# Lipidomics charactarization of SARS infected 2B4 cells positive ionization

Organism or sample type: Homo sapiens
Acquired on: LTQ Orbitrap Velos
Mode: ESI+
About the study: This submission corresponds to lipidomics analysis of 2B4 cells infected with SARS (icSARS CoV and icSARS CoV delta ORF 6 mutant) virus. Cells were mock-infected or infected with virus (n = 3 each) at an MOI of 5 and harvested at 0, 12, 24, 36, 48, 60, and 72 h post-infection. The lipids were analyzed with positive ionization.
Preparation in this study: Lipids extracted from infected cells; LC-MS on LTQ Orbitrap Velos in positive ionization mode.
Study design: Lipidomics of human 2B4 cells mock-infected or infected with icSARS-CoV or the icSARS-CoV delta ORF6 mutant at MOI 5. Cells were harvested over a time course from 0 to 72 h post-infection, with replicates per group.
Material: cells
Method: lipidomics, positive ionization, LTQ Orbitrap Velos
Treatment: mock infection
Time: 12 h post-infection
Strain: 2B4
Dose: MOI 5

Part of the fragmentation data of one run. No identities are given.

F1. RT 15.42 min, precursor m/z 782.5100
184.0215:7, 235.0247:16, 236.0417:10, 291.1834:17, 292.1746:17, 293.1944:8, 335.2274:8, 336.2844:9, 599.5239:11, 722.5303:13
723.5331:61, 747.4435:8, 764.5089:39, 765.5463:100

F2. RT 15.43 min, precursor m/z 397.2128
119.0206:43, 132.9972:78, 199.0412:13, 207.0428:8, 217.1677:10, 247.0825:64, 263.0948:90, 271.1034:95, 297.0802:100, 341.1455:13
351.2016:13, 361.2325:17, 367.1849:9, 379.2101:63

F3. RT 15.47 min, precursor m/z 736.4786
191.0390:3, 235.0454:16, 247.1602:5, 279.0944:7, 291.1860:22, 323.1272:4, 335.1998:11, 367.1481:3, 593.3250:6, 675.5074:3
676.4928:32, 718.6975:3, 719.4958:100, 720.1581:3

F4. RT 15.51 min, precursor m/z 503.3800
361.3154:5, 362.3152:36, 485.4474:33, 486.3714:100, 486.9800:4

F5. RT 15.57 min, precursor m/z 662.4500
177.0800:5, 205.0714:6, 247.1673:4, 291.2006:22, 335.2352:15, 491.3054:19, 529.4024:4, 550.3566:15, 551.3631:45, 573.4277:4
617.4622:100, 618.4539:6, 644.5315:7, 645.4805:16

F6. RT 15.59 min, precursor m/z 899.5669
296.1591:21, 440.3065:21, 484.4358:32, 528.4222:46, 572.4410:43, 616.4706:33, 660.5299:45, 704.5415:23, 748.5711:100, 751.4213:28
764.6238:27, 765.5096:18, 792.6208:26, 808.6791:62

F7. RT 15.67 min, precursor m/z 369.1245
119.0436:18, 295.1204:6, 297.0908:13, 298.1014:39, 299.1071:100, 313.1345:73, 327.0820:24, 331.1966:23, 332.2033:11, 333.2859:11
341.1597:15, 350.2744:13, 351.2177:60, 369.1196:79

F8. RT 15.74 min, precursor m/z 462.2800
326.1799:3, 345.2456:3, 361.2050:14, 371.2403:4, 389.1252:5, 406.2246:4, 416.3131:3, 424.2952:2, 426.3055:3, 427.2939:4
443.3720:6, 444.2691:19, 445.2589:20, 462.2830:100

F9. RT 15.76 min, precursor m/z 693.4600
191.0479:4, 235.0543:15, 236.0719:6, 247.1460:4, 279.0873:6, 291.1949:15, 292.1898:16, 335.1896:8, 336.2212:10, 549.3040:4
550.3072:9, 675.4662:9, 676.4727:100, 677.0969:5

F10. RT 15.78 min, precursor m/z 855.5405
296.1733:24, 340.2097:21, 440.3418:22, 471.3367:23, 484.3788:35, 528.4152:53, 572.4616:40, 616.4890:42, 704.5443:100, 707.4600:20
720.5284:23, 721.4833:23, 748.5740:23, 764.5667:57

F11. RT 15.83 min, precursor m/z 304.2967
122.0276:84, 212.2376:63, 233.1294:9, 234.1472:9, 242.1882:30, 243.1845:12, 244.1697:62, 248.0423:45, 249.0370:10, 256.2652:100
268.2182:7, 285.2260:12, 286.2524:80, 287.1346:30

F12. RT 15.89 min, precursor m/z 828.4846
194.9824:9, 235.1451:9, 239.0196:13, 247.1603:18, 255.1730:7, 283.0441:66, 291.1819:69, 299.1312:9, 317.1965:11, 327.0924:21
335.2355:39, 371.0759:9, 685.3451:20, 811.4521:100

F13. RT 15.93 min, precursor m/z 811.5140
296.1792:35, 340.2249:25, 440.3447:28, 471.3807:21, 484.3720:51, 515.3320:24, 528.4198:40, 572.4485:48, 616.4662:19, 660.4993:100
676.5255:20, 677.4647:25, 704.5325:22, 720.5472:59

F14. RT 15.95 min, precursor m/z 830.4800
247.1577:20, 283.0536:43, 284.0706:17, 285.0449:45, 291.1902:76, 292.1694:31, 327.0447:14, 329.0930:15, 335.1987:38, 336.2295:17
686.3428:11, 687.3617:16, 812.4677:100, 813.4975:84

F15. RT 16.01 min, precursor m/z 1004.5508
493.3090:44, 494.3115:32, 536.3475:31, 777.4312:17, 778.5263:100, 819.6005:20, 820.5771:63, 869.5141:12, 959.4960:8, 969.5884:8
970.5325:13, 975.3505:13, 987.7110:45, 988.5486:48

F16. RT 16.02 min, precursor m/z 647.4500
191.0703:6, 209.0753:5, 235.1092:22, 247.1945:6, 255.1642:4, 279.1051:11, 291.2186:36, 317.2690:4, 323.1323:5, 335.2371:22
505.2979:22, 587.4516:69, 630.4432:100, 631.4740:69

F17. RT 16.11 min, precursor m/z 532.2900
270.2044:3, 389.3099:22, 390.2733:100, 391.2640:61, 486.3575:4

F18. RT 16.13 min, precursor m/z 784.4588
107.0255:4, 121.0647:8, 133.0856:5, 147.0801:6, 149.0955:3, 151.0154:100, 151.0522:4, 163.1114:2, 165.0909:8, 184.0733:5
195.0420:5, 247.2051:23, 273.2205:3, 291.2314:24

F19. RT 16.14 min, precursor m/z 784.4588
195.0052:15, 238.9840:13, 247.1443:19, 283.0480:73, 291.1995:80, 299.1417:9, 317.2137:10, 327.0607:24, 335.2195:45, 371.1376:10
415.1162:9, 641.3021:32, 724.4586:10, 767.4719:100

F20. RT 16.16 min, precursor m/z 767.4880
296.1802:45, 340.2113:32, 384.2567:23, 440.3448:48, 471.3767:30, 484.3752:43, 515.4172:20, 528.4190:52, 572.4581:21, 616.4779:100
633.4218:23, 660.5059:20, 676.5067:54, 750.5314:25

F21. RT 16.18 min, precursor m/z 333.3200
74.0863:5, 85.1125:3, 86.0618:3, 118.0399:3, 122.0346:100, 123.0303:4, 284.2542:21, 285.2475:4, 314.2820:13, 315.1992:4

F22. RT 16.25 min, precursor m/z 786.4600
183.9984:47, 197.0103:13, 247.1514:19, 283.0392:22, 284.0372:12, 285.0319:59, 291.1832:86, 292.1668:24, 329.0649:19, 335.2017:41
336.2112:12, 643.3099:25, 768.4511:65, 769.4485:100

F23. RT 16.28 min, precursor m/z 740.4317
150.9321:14, 195.0066:13, 239.0079:13, 247.1458:15, 283.0224:55, 291.1835:74, 327.0972:17, 335.2107:38, 371.0739:10, 597.2577:42
599.5965:10, 722.5466:11, 723.4246:100, 740.4397:11

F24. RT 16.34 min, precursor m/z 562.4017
418.2494:2, 419.2018:5, 443.2477:11, 461.2784:21, 527.4199:2, 544.4202:17, 545.4031:100

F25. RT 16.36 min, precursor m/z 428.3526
243.0044:17, 271.1732:7, 285.1081:5, 299.0038:92, 309.2651:8, 311.2808:7, 355.0649:100, 372.2206:5, 382.2323:16, 392.3333:7
393.2475:7, 397.2827:20, 410.3344:39, 411.2697:35

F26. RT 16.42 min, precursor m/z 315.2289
89.0753:7, 117.0417:100, 120.9872:8, 133.0154:29, 165.0076:31, 177.0463:8, 187.0765:7, 193.0578:15, 195.0375:6, 209.0616:49
227.0732:9, 245.1228:25, 271.1161:7, 297.1641:32

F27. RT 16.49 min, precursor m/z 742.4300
109.0225:4, 121.0648:11, 133.0852:5, 147.0805:8, 149.0961:3, 151.0155:25, 152.0189:6, 153.0125:100, 153.0489:5, 165.0910:8
197.0388:6, 247.2053:23, 291.2312:29, 292.2368:3

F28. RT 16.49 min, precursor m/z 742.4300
152.9609:17, 196.9807:12, 241.0096:10, 247.2204:16, 283.1506:9, 285.0485:52, 291.1677:68, 292.1652:9, 329.0674:20, 335.2044:31
373.1039:11, 599.2684:38, 724.3032:10, 725.4341:100

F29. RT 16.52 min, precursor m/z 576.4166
339.2899:10, 340.3192:9, 413.3826:8, 435.3382:10, 461.2125:16, 489.3717:6, 520.3850:12, 530.3731:11, 531.4723:25, 533.2198:55
540.4307:9, 541.3658:15, 558.3687:49, 559.4489:100

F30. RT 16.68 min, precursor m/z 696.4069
150.9197:34, 194.9664:13, 209.0405:10, 238.9870:14, 247.1502:16, 255.1541:8, 283.0236:61, 291.1668:77, 317.2008:8, 327.0627:22
335.1880:39, 371.1094:9, 553.2275:61, 679.3572:100
